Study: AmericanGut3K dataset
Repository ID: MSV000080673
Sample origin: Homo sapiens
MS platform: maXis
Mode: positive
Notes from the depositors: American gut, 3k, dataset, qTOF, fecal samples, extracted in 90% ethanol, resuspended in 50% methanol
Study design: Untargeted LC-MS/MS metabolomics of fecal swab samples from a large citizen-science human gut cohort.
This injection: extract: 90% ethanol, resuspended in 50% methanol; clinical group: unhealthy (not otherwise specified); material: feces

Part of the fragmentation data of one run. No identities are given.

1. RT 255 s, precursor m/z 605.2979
strong (>30%): 301.1549 317.1509 318.1496
medium (5-30%): 150.0948 180.1009 289.1513 302.1553 303.1664 424.2156 605.3001

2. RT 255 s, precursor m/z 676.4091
strong (>30%): 676.4041
medium (5-30%): 303.1649 386.2444 387.2489 426.2339 445.1613 537.2653 551.3224 552.3267 674.3930

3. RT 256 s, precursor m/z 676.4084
strong (>30%): 674.3943 676.4072
medium (5-30%): 317.1529 343.1616 386.2465 445.1641 446.1676 537.2774 551.3281 655.2966

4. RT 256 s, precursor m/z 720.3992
strong (>30%): 720.3951
medium (5-30%): 155.1123 180.1013 216.0989 380.1729 418.2355 470.2346 595.3170 676.3989 718.4440

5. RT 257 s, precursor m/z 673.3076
strong (>30%): 317.1576 412.1866 426.2428 445.1635 447.2274 551.3219 653.2890 655.3008 656.3004 673.3045

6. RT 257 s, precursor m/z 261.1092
strong (>30%): 261.1104
medium (5-30%): 125.0147 166.0767 174.9895 177.0435 204.0154 217.0703 217.1169 240.1587 259.1309

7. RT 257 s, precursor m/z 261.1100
strong (>30%): 261.1072
medium (5-30%): 111.0759 113.0589 127.1098 140.1470 155.1078 166.0727 179.0865 201.0758 251.1280

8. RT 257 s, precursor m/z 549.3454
strong (>30%): 299.1758 300.1811 547.3425 549.3409
medium (5-30%): 177.0583 241.1696 301.1900 425.2663 426.2778 453.3292

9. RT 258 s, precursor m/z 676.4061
strong (>30%): 676.4041
medium (5-30%): 259.1478 445.1584 537.2708 538.2863 550.3186 551.3223 655.2894 656.3075 674.3833

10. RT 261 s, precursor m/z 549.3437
strong (>30%): 299.1758 300.1806 549.3461
medium (5-30%): 159.1007 225.1363 301.1881 424.2607 425.2626 547.3198 547.3607

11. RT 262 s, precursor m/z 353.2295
strong (>30%): 353.2283
medium (5-30%): 98.1000 132.1036 212.1030 231.0995 262.1510 277.1727 310.1645 316.2009 351.2193

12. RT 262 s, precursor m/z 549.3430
strong (>30%): 133.0863 299.1756 300.1826 549.3417
medium (5-30%): 89.0612 124.0793 301.1859 424.2615 547.3256 547.3718

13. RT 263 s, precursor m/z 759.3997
strong (>30%): 270.1463 395.2358 470.2606 595.3532 756.3993 759.4109
medium (5-30%): 180.1013 280.1362 303.1706 345.1848

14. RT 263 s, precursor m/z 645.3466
strong (>30%): 180.1015 645.3512
medium (5-30%): 120.0791 133.0870 166.0844 208.0935 305.1814 316.1475 527.3155 643.3317

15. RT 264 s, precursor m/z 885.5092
strong (>30%): 883.5035 885.5130
medium (5-30%): 493.2462 509.2504 633.3259 635.3393 758.4153 760.4210 882.4738 883.3256

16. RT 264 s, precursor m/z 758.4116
strong (>30%): 758.4135
medium (5-30%): 210.1300 252.1343 275.1766 303.1699 343.1675 470.2705 596.3493 635.3159 756.3917

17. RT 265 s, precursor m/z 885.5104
strong (>30%): 883.4979 885.5158
medium (5-30%): 343.1635 436.2245 502.2890 635.3445 636.3443 760.4260 761.4380 881.5031

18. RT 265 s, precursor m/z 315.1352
strong (>30%): 315.1352
medium (5-30%): 89.9256 138.0505 150.0932 174.0893 178.0726 183.1224 226.1164 227.1149 259.1330

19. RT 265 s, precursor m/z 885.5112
strong (>30%): 883.4943 885.5113
medium (5-30%): 343.1677 509.2552 510.2572 635.3476 636.3538 760.4294 761.4334 882.4922

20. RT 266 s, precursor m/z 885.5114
strong (>30%): 343.1641 635.3417 760.4284 883.4969 885.5096
medium (5-30%): 508.2479 517.3094 633.3364 636.3433 761.4280

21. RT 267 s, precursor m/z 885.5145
strong (>30%): 885.5119
medium (5-30%): 343.1666 344.1707 510.2568 635.3434 636.3441 760.4310 761.4357 883.5003
weak (<5%): 509.2499

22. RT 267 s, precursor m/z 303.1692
strong (>30%): 243.1495 303.1733
medium (5-30%): 215.1171 230.1455 241.1246 244.1542 283.2017 287.1396 292.7140 301.1605

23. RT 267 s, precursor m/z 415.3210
strong (>30%): 121.1026 127.1131 145.1021 379.2945 397.3134 398.3066 399.3247 413.2962 415.3230
medium (5-30%): 251.1796

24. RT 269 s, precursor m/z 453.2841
strong (>30%): 451.2848 453.2798
medium (5-30%): 129.0705 144.0827 168.0934 185.1402 212.1336 349.1502 351.2451 410.0609

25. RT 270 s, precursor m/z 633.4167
strong (>30%): 89.0601 388.2830 389.2930 543.3860 633.4114
medium (5-30%): 133.0868 180.1035 200.1262 490.3246 631.2628

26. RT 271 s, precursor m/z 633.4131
strong (>30%): 388.2831 543.3768 633.4097
medium (5-30%): 133.0868 146.0943 175.0977 177.1117 389.2911 490.3146 631.2968

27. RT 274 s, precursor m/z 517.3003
strong (>30%): 517.3013
medium (5-30%): 131.0659 133.0904 147.1150 241.1337 285.1843 317.1765 399.3268 483.2856 502.3236

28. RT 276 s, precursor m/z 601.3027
strong (>30%): 133.0854 166.0892 289.1519 299.1428 309.1289 601.3071
medium (5-30%): 124.0844 144.0738 155.1023 243.1556

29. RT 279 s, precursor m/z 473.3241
strong (>30%): 473.3290
medium (5-30%): 83.0875 121.1008 183.1070 459.2861 470.3129 471.2419 471.3107
weak (<5%): 412.3127 471.3503

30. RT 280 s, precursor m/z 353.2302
strong (>30%): 353.2270
medium (5-30%): 99.0692 109.1071 121.1014 131.0820 173.0766 184.0419 335.2552 342.7329 351.2231

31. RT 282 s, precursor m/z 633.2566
strong (>30%): 133.0851 633.2567
medium (5-30%): 102.0676 131.0716 180.1035 190.0852 298.1695 299.1409 300.1447 431.1839

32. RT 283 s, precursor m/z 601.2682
strong (>30%): 299.1402
medium (5-30%): 271.1436 285.1253 300.1423 301.1100 303.1310 466.1968 488.7270 599.3163 601.2652

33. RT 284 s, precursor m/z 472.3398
strong (>30%): 472.3406
medium (5-30%): 119.0855 149.1425 161.1371 189.1618 345.1837 437.3445 452.2040 453.3210 470.3298

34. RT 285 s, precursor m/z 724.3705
strong (>30%): 472.1883 474.1981 599.2841 600.2858 724.3680
medium (5-30%): 400.1559 414.1836 491.8809 597.2566 716.0126

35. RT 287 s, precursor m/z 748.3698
strong (>30%): 748.3627
medium (5-30%): 87.0417 89.0603 208.1159 301.1552 322.1687 509.1705 622.7477 623.2771 746.3420

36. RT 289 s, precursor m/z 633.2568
strong (>30%): 299.1396 633.2524
medium (5-30%): 89.0584 102.0672 133.0861 146.0950 177.1118 327.1372 374.3009 593.3423

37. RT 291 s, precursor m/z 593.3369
strong (>30%): 180.1027 303.1687
medium (5-30%): 124.0772 285.1598 304.1718 343.1587 345.1801 470.2697 591.3083 593.3353

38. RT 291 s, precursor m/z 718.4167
strong (>30%): 301.1624 591.3094 716.4109 718.4143
medium (5-30%): 126.0914 133.0876 295.2490 355.1727 430.2632 592.3051

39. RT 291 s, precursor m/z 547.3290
strong (>30%): 422.2443 423.2414 545.3370
medium (5-30%): 117.0930 201.1059 255.1442 362.2268 420.2283 421.2338 424.2527

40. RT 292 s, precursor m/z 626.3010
strong (>30%): 623.0318 624.0309
medium (5-30%): 539.9963 622.0261
weak (<5%): 245.9371 247.9313 351.9634 478.9850 541.0118 595.3513

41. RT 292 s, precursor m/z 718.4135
strong (>30%): 718.4197
medium (5-30%): 152.0692 177.1113 180.1054 287.1688 301.1657 415.0020 591.3203 593.3358 716.3988

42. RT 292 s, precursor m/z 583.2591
strong (>30%): 297.1232 583.2545
medium (5-30%): 133.0892 209.1068 226.1050 269.1256 284.1607 298.1264 299.1357 421.1880

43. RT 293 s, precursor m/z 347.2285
strong (>30%): 347.2337
medium (5-30%): 85.0636 130.0665 134.0650 153.0775 159.0978 165.1330 175.0891 192.1337 209.1257

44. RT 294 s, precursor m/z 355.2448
strong (>30%): 355.2424
medium (5-30%): 156.0789 241.1049 310.1311
weak (<5%): 147.1216 238.1866 278.1398 307.1396 319.2366 353.2060

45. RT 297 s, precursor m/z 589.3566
strong (>30%): 589.3543
medium (5-30%): 180.1027 303.1709 468.2546 587.3563
weak (<5%): 301.1604 341.1469 344.1635 473.3415 531.3431

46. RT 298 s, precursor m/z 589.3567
strong (>30%): 589.3511
medium (5-30%): 133.0817 177.0571 180.1023 201.1050 203.1852 303.1644 308.2205 352.2474 587.2795

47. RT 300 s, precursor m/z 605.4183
strong (>30%): 605.4150
medium (5-30%): 243.1410 279.0956 374.3128 398.3012 476.3381 482.2228 515.3856 516.3753 603.3937

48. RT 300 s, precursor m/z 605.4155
strong (>30%): 605.4196
medium (5-30%): 277.2177 303.1639 315.1392 374.2975 515.3835 516.3868 588.3985 603.3458 603.4125

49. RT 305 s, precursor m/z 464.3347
strong (>30%): 429.3018
medium (5-30%): 173.1303 237.1655 287.2107 391.1453 395.3009 411.2895 428.2429 430.3030 431.3145

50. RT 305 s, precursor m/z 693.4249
strong (>30%): 192.1019 553.5396 566.3163 568.3319 693.4219
medium (5-30%): 230.1402 323.1862 484.2760 552.5278 691.4016

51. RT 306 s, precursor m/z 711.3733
strong (>30%): 461.2059 584.2719 586.2919 711.3733
medium (5-30%): 401.1917 443.1943 459.1907 462.2234 587.3085 709.3514

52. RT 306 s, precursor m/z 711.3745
strong (>30%): 586.2921 711.3743
medium (5-30%): 343.1669 443.1953 459.1888 461.2073 569.3008 584.2733 587.2930 709.3685

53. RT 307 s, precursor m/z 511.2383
strong (>30%): 126.0912 193.0856 447.1810 447.6896 448.6864 511.2418
medium (5-30%): 145.0545 440.2765 449.1939 509.2241

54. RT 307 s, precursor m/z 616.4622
strong (>30%): 227.9265 243.9424 245.9367 267.9402 290.9299 393.9668 413.9739 475.9868 558.0170 616.4581

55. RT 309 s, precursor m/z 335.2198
strong (>30%): 335.2188
medium (5-30%): 210.0999 333.1964
weak (<5%): 168.0701 195.1241 225.1542 249.1236 261.1512 291.1524 297.1903

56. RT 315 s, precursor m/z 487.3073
strong (>30%): 469.2931 487.3120
medium (5-30%): 112.0921 118.0913 146.1004 197.1346 231.2176 249.1643 321.2161 371.2500

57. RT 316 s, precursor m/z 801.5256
strong (>30%): 411.2507
medium (5-30%): 412.2543 413.2641 799.5128
weak (<5%): 414.2693 801.5222

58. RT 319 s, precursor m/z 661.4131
strong (>30%): 661.4174
medium (5-30%): 132.0715 177.1137 320.1560 327.2233 429.2906 462.2175 585.4008 603.3967 604.4113

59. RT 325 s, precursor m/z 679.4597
strong (>30%): 679.4595
medium (5-30%): 184.0719
weak (<5%): 147.1102 221.1367 227.9683 335.2051 675.5433 676.5079 676.5580 677.4833

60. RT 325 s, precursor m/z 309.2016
strong (>30%): 309.2026
medium (5-30%): 99.0798 120.0409 141.0993 149.1084 159.1192 193.1217 243.1496 267.1436 291.1977

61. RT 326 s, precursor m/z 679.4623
strong (>30%): 679.4612
medium (5-30%): 184.0738 676.5427
weak (<5%): 263.1704 335.1673 558.5740 675.5587 677.2994 677.4254 677.5533

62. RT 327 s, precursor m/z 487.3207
strong (>30%): 487.3210
medium (5-30%): 115.0754 124.9959 152.1008 168.0688 183.1385 189.0907 442.2051 445.2795 449.2801

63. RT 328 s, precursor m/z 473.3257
strong (>30%): 405.1712 429.3015 473.3287
medium (5-30%): 99.0425 351.1270 369.1469 387.1530 406.1601 423.1707 428.1752

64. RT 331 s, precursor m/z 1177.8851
strong (>30%): 357.2788 785.5937
medium (5-30%): 339.2673 358.2827 375.2906 786.5963 787.6052
weak (<5%): 359.2852 376.2929 783.5765

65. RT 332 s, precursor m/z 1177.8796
strong (>30%): 357.2784 785.5935
medium (5-30%): 339.2686 355.2633 358.2820 373.2779 375.2908 783.5744 784.5860 786.5974

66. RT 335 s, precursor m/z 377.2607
strong (>30%): 149.0545 175.1484 177.1342 227.0499 298.2530 312.1270 341.2269 357.2712 358.2480 370.8837

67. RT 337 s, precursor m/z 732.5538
strong (>30%): 131.0707 175.1337 730.3758 732.5431
medium (5-30%): 90.0624 117.0928 204.1385 466.3188 518.2597 715.5172

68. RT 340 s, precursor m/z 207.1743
strong (>30%): 207.1757
medium (5-30%): 95.0866 109.1045 121.1013 137.0596 163.0177 163.1490 165.1137 166.1153 189.1617

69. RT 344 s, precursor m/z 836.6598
strong (>30%): 582.8488 836.6590
medium (5-30%): 228.0552 329.0416 379.2849 583.8607 681.7599
weak (<5%): 500.2535 546.3170 797.5089

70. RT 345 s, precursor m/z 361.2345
strong (>30%): 359.2151 361.2388
medium (5-30%): 98.0978 122.1047 129.0247 145.1201 173.0683 246.1413 284.1959 299.9333

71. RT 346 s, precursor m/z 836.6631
strong (>30%): 582.8511 836.6599
medium (5-30%): 120.0879 245.0588 285.0557 329.0532 371.9672 661.4520 710.6151 737.5121

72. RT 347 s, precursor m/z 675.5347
strong (>30%): 184.0734
medium (5-30%): 125.0005 185.0726 675.5403
weak (<5%): 184.0397 276.1597 349.1816 361.2475 534.8811 538.5189

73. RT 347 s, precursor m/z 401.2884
strong (>30%): 401.2864
medium (5-30%): 141.1314 163.1454 165.1702 251.1662 273.2578 285.2404 380.2638 385.2257 399.3335

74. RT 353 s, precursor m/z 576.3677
strong (>30%): 258.1126 576.3709
medium (5-30%): 129.0560 131.0541 182.0978 229.0792 275.1164 558.3589 566.3276 573.3865

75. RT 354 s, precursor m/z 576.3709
strong (>30%): 258.1118 576.3662
medium (5-30%): 131.0717 144.0815 177.1024 296.1795 544.8043 573.3795 573.4562 574.6683

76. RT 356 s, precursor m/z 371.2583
strong (>30%): 371.2614
medium (5-30%): 121.0696 148.0820 175.1115 186.0293 199.1498 235.1683 339.7161 352.2450 353.2487

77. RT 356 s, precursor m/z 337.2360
strong (>30%): 337.2310
medium (5-30%): 86.1006 137.0974 179.0639 180.1286 184.0723 263.2026 289.1275 335.2166 335.3481

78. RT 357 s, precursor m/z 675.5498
strong (>30%): 184.0740
medium (5-30%): 124.9973 185.0797 675.5455
weak (<5%): 212.1389 377.7354 575.0482 659.8713 672.3716 673.3666

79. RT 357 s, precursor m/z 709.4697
strong (>30%): 709.4716
medium (5-30%): 170.0884 707.3564 707.4616
weak (<5%): 184.0701 290.9695 371.1441 651.3231 706.5284 707.5385

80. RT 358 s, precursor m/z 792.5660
strong (>30%): 117.0888 149.0920 195.0022 195.0915 281.6884 498.2766 575.8017 693.4703 771.4363 790.5309

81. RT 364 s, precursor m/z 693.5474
strong (>30%): 552.5335 553.5414
medium (5-30%): 266.2818 326.3032 419.2682 515.3010 534.5256 554.5385 575.3332 693.5564

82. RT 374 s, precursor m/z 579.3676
strong (>30%): 85.1011 89.0587 121.0642 127.1488 133.0850 144.0787 155.1013 166.0901 177.1116 407.2044

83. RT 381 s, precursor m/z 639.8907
strong (>30%): 636.9067 637.4037 639.8873
medium (5-30%): 87.0425 89.0604 133.0851 177.1093 628.3907 628.8914 637.9114

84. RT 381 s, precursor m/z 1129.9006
strong (>30%): 359.2949 753.6024
medium (5-30%): 195.1380 341.2837 360.2983 735.5905 754.6068 755.6078
weak (<5%): 163.1487 323.2729

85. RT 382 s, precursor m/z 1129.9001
strong (>30%): 359.2948 753.6020
medium (5-30%): 323.2743 341.2847 360.2975 735.5938 754.6057
weak (<5%): 163.1481 195.1383 755.6107

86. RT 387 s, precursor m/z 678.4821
strong (>30%): 184.0736
medium (5-30%): 89.0603 124.9988 133.0842 185.0745 247.2059 675.4379 675.5413 676.5489 678.4794

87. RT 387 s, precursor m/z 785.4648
strong (>30%): 785.4658
medium (5-30%): 264.2664 265.2737 604.5986 727.4674 766.6689 781.5192 783.3748
weak (<5%): 281.2261 431.2497

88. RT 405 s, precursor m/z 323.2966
strong (>30%): 321.2411
medium (5-30%): 305.2832 323.2965
weak (<5%): 81.0704 87.0440 95.0839 121.1015 133.1041 305.2533 321.1789

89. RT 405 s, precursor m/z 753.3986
strong (>30%): 751.5186 753.4048
medium (5-30%): 177.1134 321.2421 513.3207 633.3498 691.3993 693.3842 694.3970 751.4291

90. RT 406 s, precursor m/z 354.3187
strong (>30%): 77.0045 83.0865 107.0861 127.0937 131.0892 135.0784 245.1945 331.2996 333.7473 354.3210

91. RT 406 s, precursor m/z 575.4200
strong (>30%): 575.4163
medium (5-30%): 89.0614 124.0705 165.0902 319.2732 406.9598 555.4297 558.4382 569.3195 572.0261

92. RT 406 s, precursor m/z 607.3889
strong (>30%): 604.9133 605.4167 607.3875
medium (5-30%): 117.0905 165.0933 166.0921 221.1416 236.2382 597.3937 605.4683

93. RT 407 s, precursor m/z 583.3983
strong (>30%): 581.3281
medium (5-30%): 89.0608 133.0879 165.0916 221.1383 401.2723 461.2856 521.3058 571.9059 580.4083

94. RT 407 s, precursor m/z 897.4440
strong (>30%): 897.4432
medium (5-30%): 314.1596 332.2072 405.2794 478.3090 718.3840 777.4047 837.4272 838.4367 895.4505

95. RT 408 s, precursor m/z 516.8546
strong (>30%): 133.0837 155.1015 177.1120 210.1225 232.1310 323.2318 404.3622 417.7385 499.3842 508.3438

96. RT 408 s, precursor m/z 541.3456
strong (>30%): 541.3467
medium (5-30%): 133.0825 177.1066 188.1007 242.2857 276.1538 333.1849 530.3543 530.8629 538.8756

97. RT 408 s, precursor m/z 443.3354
strong (>30%): 443.3329
medium (5-30%): 109.1027 135.8364 165.0906 166.9572
weak (<5%): 201.1622 341.1863 357.2963 423.3846 441.3285

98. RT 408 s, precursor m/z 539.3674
strong (>30%): 85.1015 89.0584 123.1197 133.0844 144.0753 257.2520 265.1679 271.2562 530.8505 539.3634

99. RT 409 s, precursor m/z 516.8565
strong (>30%): 89.0585 133.0849 210.1174 232.1259 254.1480 508.3453 508.8592
medium (5-30%): 81.0301 406.2539 417.2326

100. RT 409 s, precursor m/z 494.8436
strong (>30%): 89.0565 117.0903 133.0864 151.1500 155.1007 166.0926 315.2378 375.2533 435.2778 486.3249

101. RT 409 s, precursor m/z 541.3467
strong (>30%): 541.3505
medium (5-30%): 89.0602 133.0871 146.0929 165.0889 188.0959 276.1527 277.1590 283.2668 530.8574

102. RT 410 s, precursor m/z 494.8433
strong (>30%): 89.0594 133.0874 144.0789 166.0959 375.2502 395.2318 395.7295 435.2693 486.8281 493.3155

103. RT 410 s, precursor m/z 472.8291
strong (>30%): 85.0998 89.0584 133.0851 144.0791 177.1136 188.1038 363.1622 373.2072 373.7201 464.3154

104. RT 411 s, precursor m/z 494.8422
strong (>30%): 89.0597 113.1306 121.1012 133.0887 210.1154 375.2507 395.2363 433.2934 486.3272 493.3184

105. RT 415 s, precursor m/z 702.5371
strong (>30%): 184.0732 702.5371
medium (5-30%): 89.0606 133.0847 177.1134 357.2779 685.5074 686.5123
weak (<5%): 87.0428 124.9989

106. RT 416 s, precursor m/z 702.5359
strong (>30%): 184.0731 702.5359
medium (5-30%): 89.0595 133.0853 185.0744 357.2778 685.5049 686.5159 699.4254
weak (<5%): 125.0007

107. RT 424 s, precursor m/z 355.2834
strong (>30%): 355.2825
medium (5-30%): 97.0440 331.3054 332.3068
weak (<5%): 110.0422 171.1259 208.1659 313.2903 333.3011 353.2000

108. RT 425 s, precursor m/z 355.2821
strong (>30%): 355.2816
medium (5-30%): 113.0770 230.1458 331.3025 332.3105 338.2204
weak (<5%): 101.0571 131.0875 317.7651 319.7228

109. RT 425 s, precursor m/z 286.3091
strong (>30%): 286.3129
medium (5-30%): 85.1022 103.9784 116.0706 149.0658 153.0969 162.1044 173.0975 239.1382 284.2997

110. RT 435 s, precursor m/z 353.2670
strong (>30%): 90.0548 277.2507 331.3012 353.2692
medium (5-30%): 81.0674 98.9828 135.1208 278.2563 313.2917 333.2717

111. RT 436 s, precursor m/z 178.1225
strong (>30%): 178.1220
medium (5-30%): 119.0490

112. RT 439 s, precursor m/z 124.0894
strong (>30%): 124.0866
weak (<5%): 107.0618

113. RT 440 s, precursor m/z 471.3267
strong (>30%): 471.3255
medium (5-30%): 147.1248 172.1198 205.0428 311.2918 357.2869 413.3125 464.3351 469.2094 469.3154

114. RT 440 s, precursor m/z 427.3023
strong (>30%): 165.0910 427.3023
medium (5-30%): 85.0272 95.0859 164.0854 166.0870 182.0882 338.3193 425.2069 425.3014

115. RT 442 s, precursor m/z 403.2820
strong (>30%): 403.2859
medium (5-30%): 377.1393
weak (<5%): 85.0281 174.1324 189.1409 268.3025 307.3182 370.0059 387.1100 401.3149

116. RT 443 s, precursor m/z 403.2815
strong (>30%): 403.2857
medium (5-30%): 139.0780 166.0804 215.1894 235.2086 256.0281 322.2585 363.1409 365.3142 401.2995

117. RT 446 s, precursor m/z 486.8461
strong (>30%): 89.0573 103.0750 133.0848 210.1120 224.0826 298.1686 373.2158 374.2235 478.3327 484.3835

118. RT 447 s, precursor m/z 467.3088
strong (>30%): 467.3082
medium (5-30%): 89.0582 117.0892 203.0251 465.3376
weak (<5%): 102.0734 118.0896 279.2250 315.2425 464.4889
